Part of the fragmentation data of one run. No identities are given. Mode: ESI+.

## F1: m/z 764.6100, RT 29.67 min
- strong (above 10% of base peak): 102.097, 184.002, 185.090, 185.989, 262.244, 623.592, 705.544
- weak (below 10%): 86.058, 467.283, 575.589

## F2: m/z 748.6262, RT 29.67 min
- strong (above 10% of base peak): 184.091, 185.063, 186.082
- weak (below 10%): 86.112, 626.610

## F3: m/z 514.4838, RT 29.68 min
- strong (above 10% of base peak): 88.044, 356.756, 384.397, 384.805
- weak (below 10%): 119.114, 401.243, 403.825, 427.071, 458.127, 458.500

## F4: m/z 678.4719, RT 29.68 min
- strong (above 10% of base peak): 133.086, 183.787, 184.116, 381.114, 407.359, 573.401
- weak (below 10%): 234.921, 291.012, 310.227, 440.898

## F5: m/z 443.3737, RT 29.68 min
- strong (above 10% of base peak): 73.033, 90.977, 148.992, 167.040, 221.033, 239.041, 299.069, 355.010
- weak (below 10%): 281.062, 284.916

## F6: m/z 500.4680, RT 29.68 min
- strong (above 10% of base peak): 74.034, 203.018, 444.197
- weak (below 10%): 57.026, 58.893, 102.131, 358.847, 402.683, 440.391, 445.461

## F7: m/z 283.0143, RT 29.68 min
- strong (above 10% of base peak): 54.900, 88.102, 142.097
- weak (below 10%): 57.038

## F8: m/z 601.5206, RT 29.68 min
- strong (above 10% of base peak): 67.004, 69.091, 71.044, 81.047, 85.091, 95.102, 97.063, 107.120, 109.081, 263.164

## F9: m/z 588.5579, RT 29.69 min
- strong (above 10% of base peak): 95.053, 225.202, 236.267, 243.087, 272.280, 299.305, 346.351, 570.598
- weak (below 10%): 81.007, 135.053

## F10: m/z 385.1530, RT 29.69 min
- strong (above 10% of base peak): 148.981, 167.090, 223.039, 224.962, 225.988, 226.977, 239.055, 241.017, 299.010, 301.048

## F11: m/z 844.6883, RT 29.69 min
- strong (above 10% of base peak): 184.036, 264.202, 282.329, 646.626, 661.491, 664.658, 682.649, 785.704
- weak (below 10%): 86.121, 265.222

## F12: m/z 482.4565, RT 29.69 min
- strong (above 10% of base peak): 67.031, 85.083, 89.075, 126.083, 133.119, 168.161, 182.188, 184.105, 398.651
- weak (below 10%): 283.112

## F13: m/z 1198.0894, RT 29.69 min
- strong (above 10% of base peak): 610.672, 612.919, 626.057
- weak (below 10%): 95.032, 434.384, 570.454, 721.588, 891.679, 894.989, 935.384

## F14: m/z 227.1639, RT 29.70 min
- strong (above 10% of base peak): 54.947, 72.941
- weak (below 10%): 56.986, 69.103, 80.977, 95.102, 107.060, 109.111, 121.036, 123.108

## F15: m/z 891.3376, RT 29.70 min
- strong (above 10% of base peak): 86.095, 146.849, 184.077, 314.201, 314.700, 623.786, 747.593, 874.393
- weak (below 10%): 806.657, 831.504

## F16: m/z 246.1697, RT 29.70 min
- strong (above 10% of base peak): 68.998, 97.013, 114.053, 115.140, 143.925, 161.944, 215.934, 217.997, 228.156
- weak (below 10%): 98.924

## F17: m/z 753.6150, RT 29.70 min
- strong (above 10% of base peak): 184.087, 185.071, 186.064
- weak (below 10%): 86.061, 570.595

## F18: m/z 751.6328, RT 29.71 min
- strong (above 10% of base peak): 184.044, 185.028, 186.064
- weak (below 10%): 86.081, 146.926, 187.042, 568.551, 627.508, 692.521

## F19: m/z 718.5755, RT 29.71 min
- strong (above 10% of base peak): 184.010, 184.997
- weak (below 10%): 86.074, 465.295, 578.611

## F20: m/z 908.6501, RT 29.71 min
- strong (above 10% of base peak): 86.106, 184.043, 252.212, 264.250, 305.955, 618.620, 630.635, 648.645, 764.484, 810.781

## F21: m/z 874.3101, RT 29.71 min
- strong (above 10% of base peak): 184.015, 314.309, 815.674
- weak (below 10%): 86.012, 125.099, 146.974, 691.665

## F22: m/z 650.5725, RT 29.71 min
- strong (above 10% of base peak): 184.061, 263.280, 264.270, 265.258, 337.319, 351.236, 353.160, 523.946, 551.003, 615.607

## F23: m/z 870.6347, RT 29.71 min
- strong (above 10% of base peak): 86.106, 146.969, 183.990, 687.673, 811.612
- weak (below 10%): 81.065, 305.916, 361.368, 513.204, 689.216

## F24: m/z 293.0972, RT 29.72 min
- strong (above 10% of base peak): 101.106, 123.002, 149.038
- weak (below 10%): 57.049, 69.029, 95.026, 109.106, 196.994, 219.158, 274.994

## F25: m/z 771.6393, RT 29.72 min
- strong (above 10% of base peak): 184.144, 185.079, 566.588, 712.611
- weak (below 10%): 71.041, 86.094, 146.894, 588.548, 630.694, 711.642

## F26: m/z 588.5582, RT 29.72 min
- strong (above 10% of base peak): 71.083, 81.040, 83.030, 95.061, 123.082, 299.275, 300.295, 346.309, 347.354, 571.668

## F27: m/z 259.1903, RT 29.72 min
- strong (above 10% of base peak): 56.990, 71.068, 100.995, 111.071, 121.146, 123.001, 129.014, 146.968, 149.062, 217.141

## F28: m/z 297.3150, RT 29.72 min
- strong (above 10% of base peak): 54.948, 56.968, 73.020, 91.039, 97.086, 225.026, 226.999, 228.989, 280.946, 283.017

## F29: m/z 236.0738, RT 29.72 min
- strong (above 10% of base peak): 57.013, 57.982, 76.978, 95.055, 140.931, 179.087, 180.106, 219.048
- weak (below 10%): 105.012, 218.246

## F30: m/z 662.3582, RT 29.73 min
- strong (above 10% of base peak): 158.966, 184.090, 313.332, 339.291, 389.174, 407.151, 545.322, 627.408
- weak (below 10%): 271.189, 363.212

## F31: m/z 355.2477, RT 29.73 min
- strong (above 10% of base peak): 56.976, 72.989, 91.040, 249.133, 267.177, 268.956, 284.986
- weak (below 10%): 165.167, 221.198, 277.236

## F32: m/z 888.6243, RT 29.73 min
- strong (above 10% of base peak): 86.098, 162.967, 184.116, 184.917, 328.010, 328.371, 341.408, 705.579, 829.626, 888.619

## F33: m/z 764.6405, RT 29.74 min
- strong (above 10% of base peak): 184.084, 185.134, 186.057, 262.262, 467.367, 491.342, 575.547, 623.517, 640.658, 764.650

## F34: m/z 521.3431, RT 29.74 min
- strong (above 10% of base peak): 104.053, 105.011, 183.997, 184.939, 299.006, 503.420
- weak (below 10%): 102.049, 149.044, 265.205, 465.307

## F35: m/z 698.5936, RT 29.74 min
- strong (above 10% of base peak): 148.974, 167.041, 221.095, 225.072, 239.065, 295.070, 299.069, 368.969, 425.452, 551.593

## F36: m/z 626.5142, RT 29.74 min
- strong (above 10% of base peak): 148.952, 221.200, 224.904, 227.113, 239.092, 241.106, 295.156, 297.098, 300.994, 371.096

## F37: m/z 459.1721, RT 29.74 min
- strong (above 10% of base peak): 149.011, 159.027, 166.998, 222.065, 225.098, 226.066, 239.094, 240.153, 300.060, 383.373

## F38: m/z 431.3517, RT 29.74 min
- strong (above 10% of base peak): 56.958, 71.057, 72.909, 123.129, 149.032, 165.077, 166.121, 167.036, 361.116, 413.281

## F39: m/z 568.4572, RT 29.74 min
- strong (above 10% of base peak): 104.121, 183.990, 284.354, 368.317, 550.572
- weak (below 10%): 311.310, 313.221, 394.457, 515.446, 551.081

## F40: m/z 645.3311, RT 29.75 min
- strong (above 10% of base peak): 73.053, 81.080, 159.084, 325.128, 339.227, 405.111, 407.125, 463.085, 545.350, 627.349

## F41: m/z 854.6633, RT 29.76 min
- strong (above 10% of base peak): 184.050, 185.074, 619.460, 672.532
- weak (below 10%): 86.076, 104.143, 125.021, 185.957, 187.067, 796.641

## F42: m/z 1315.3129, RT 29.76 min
- strong (above 10% of base peak): 184.153, 462.812, 545.213, 547.001, 590.847, 620.536, 638.611, 793.258, 794.223, 836.752

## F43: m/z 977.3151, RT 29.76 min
- strong (above 10% of base peak): 314.133, 315.029, 315.339, 961.278
- weak (below 10%): 104.043, 184.062, 522.829, 617.392, 638.662, 735.161

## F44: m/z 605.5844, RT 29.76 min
- strong (above 10% of base peak): 299.309, 346.387, 570.596
- weak (below 10%): 81.044, 83.102, 95.076, 109.146, 225.255, 272.268, 345.952

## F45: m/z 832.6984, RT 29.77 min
- strong (above 10% of base peak): 86.055, 146.909, 184.033, 649.562, 773.557
- weak (below 10%): 125.019, 185.042, 186.027, 627.678

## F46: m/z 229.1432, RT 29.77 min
- strong (above 10% of base peak): 55.010, 68.966, 88.076, 100.099, 109.084, 114.115
- weak (below 10%): 95.094, 108.046, 115.030, 151.037

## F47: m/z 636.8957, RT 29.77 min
- strong (above 10% of base peak): 313.290, 337.333, 339.320, 386.660, 400.674, 429.009, 512.844, 538.882, 554.958, 601.633

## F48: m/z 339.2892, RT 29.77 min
- strong (above 10% of base peak): 55.004, 56.967, 69.024, 71.021, 83.028, 95.109, 111.139, 121.089, 149.041, 283.031

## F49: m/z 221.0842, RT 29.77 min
- strong (above 10% of base peak): 73.045, 74.995, 91.011, 93.016, 149.051, 209.021
- weak (below 10%): 57.017, 107.000, 121.059, 177.141

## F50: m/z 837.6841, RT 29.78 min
- strong (above 10% of base peak): 184.016, 185.025, 778.585
- weak (below 10%): 86.089, 124.983, 162.845, 654.607

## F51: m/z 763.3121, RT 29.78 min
- strong (above 10% of base peak): 184.014, 185.011, 186.048, 639.721
- weak (below 10%): 86.088, 146.903, 187.130, 286.289, 638.581

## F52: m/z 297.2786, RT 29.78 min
- strong (above 10% of base peak): 54.900, 57.060, 69.036, 73.012, 91.089, 225.088, 226.038, 226.988, 229.073, 283.087

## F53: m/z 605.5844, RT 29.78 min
- strong (above 10% of base peak): 299.293, 300.180, 346.405, 347.351, 571.614
- weak (below 10%): 83.043, 95.053, 109.089, 225.245, 272.318

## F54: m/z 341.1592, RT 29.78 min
- strong (above 10% of base peak): 57.008, 73.021, 91.024, 99.003, 324.961
- weak (below 10%): 81.040, 83.087, 85.023, 95.048, 323.221

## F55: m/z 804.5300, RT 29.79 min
- strong (above 10% of base peak): 86.104, 146.936, 184.042, 185.071, 186.061, 599.536, 621.526, 745.491
- weak (below 10%): 313.337, 551.364

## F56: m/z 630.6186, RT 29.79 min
- strong (above 10% of base peak): 264.223, 282.346
- weak (below 10%): 81.079, 95.112, 121.079, 252.242, 263.845, 264.933, 612.644

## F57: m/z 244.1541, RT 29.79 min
- strong (above 10% of base peak): 55.036, 72.960, 83.095, 97.118, 159.965, 170.033, 188.100, 216.016
- weak (below 10%): 112.007, 180.208

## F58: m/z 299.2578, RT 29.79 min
- strong (above 10% of base peak): 56.940, 58.020, 69.054, 71.026, 84.063, 85.103, 97.027, 138.976, 281.774, 282.111

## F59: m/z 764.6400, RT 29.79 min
- strong (above 10% of base peak): 109.029, 184.033, 185.091, 468.359, 491.320, 492.268, 492.572, 576.609, 624.471, 641.555

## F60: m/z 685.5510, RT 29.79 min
- strong (above 10% of base peak): 184.164, 570.666, 685.549
- weak (below 10%): 90.998, 225.038, 298.914, 358.892, 360.020, 430.043, 570.229

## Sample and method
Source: Homo sapiens
Acquired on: Orbitrap Eclipse
Method: MS/MS in quadrupole linear ion trap
Material: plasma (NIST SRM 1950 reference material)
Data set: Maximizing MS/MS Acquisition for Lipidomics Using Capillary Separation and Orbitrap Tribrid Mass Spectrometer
